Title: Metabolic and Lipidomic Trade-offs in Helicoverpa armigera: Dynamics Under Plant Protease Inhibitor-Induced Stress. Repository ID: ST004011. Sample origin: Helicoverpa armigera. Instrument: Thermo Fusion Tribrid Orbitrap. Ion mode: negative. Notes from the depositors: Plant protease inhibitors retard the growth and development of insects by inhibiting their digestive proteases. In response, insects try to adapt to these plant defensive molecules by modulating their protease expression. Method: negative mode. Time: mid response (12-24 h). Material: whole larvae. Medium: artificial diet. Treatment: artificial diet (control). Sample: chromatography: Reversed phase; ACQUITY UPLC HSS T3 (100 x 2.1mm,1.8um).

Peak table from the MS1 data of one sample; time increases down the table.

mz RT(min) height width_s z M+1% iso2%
782.5350 10.29 6.8e4 16 1 43 -
577.5118 10.29 2.8e4 9 - - -
614.5012 10.29 2.8e4 5 - - -
809.5211 10.29 2.0e4 14 - - -
832.4883 10.29 2.0e4 7 - - -
539.4688 10.29 1.8e4 18 - - -
635.4243 10.29 1.1e4 9 - - -
587.4455 10.32 4.8e4 23 - - -
570.4749 10.32 4.8e4 11 1 41 -
725.4867 10.32 4.5e4 7 1 32 -
1010.4599 10.32 3.7e4 5 - - -
542.4353 10.32 2.7e4 9 - - -
936.5212 10.32 2.5e4 7 - - -
603.5008 10.32 1.4e4 30 - - -
984.4428 10.32 1.3e4 9 - - -
942.4717 10.35 8.9e4 9 1 50 -
640.4808 10.35 6.4e4 7 1 40 -
796.4690 10.35 6.2e4 11 - - -
540.4640 10.35 3.7e4 11 1 41 -
553.4671 10.35 3.2e4 11 - - -
722.5143 10.35 3.1e4 11 - - -
801.5080 10.35 2.5e4 12 - - -
770.4534 10.35 2.1e4 7 - - -
395.3533 10.35 1.8e4 14 - - -
582.4745 10.35 1.8e4 11 - - -
701.5142 10.35 1.3e4 20 - - -
473.4224 10.35 1.2e4 16 - - -
552.4633 10.38 4.6e4 7 - - -
822.4721 10.41 2.2e4 14 - - -
876.5786 10.41 1.9e4 14 - - -
550.4574 10.44 8.2e4 28 - - -
687.5105 10.44 4.2e4 16 1 31 -
595.4600 10.44 4.0e4 25 1 43 -
767.5448 10.44 2.8e4 16 - - -
732.5889 10.44 2.1e4 11 - - -
743.5519 10.44 2.0e4 11 - - -
206.8933 10.47 2.1e4 19 - - -
206.6414 10.50 8.7e4 23 2 16 -
565.4855 10.50 6.4e4 27 1 29 -
827.5038 10.50 6.1e4 19 1 82 -
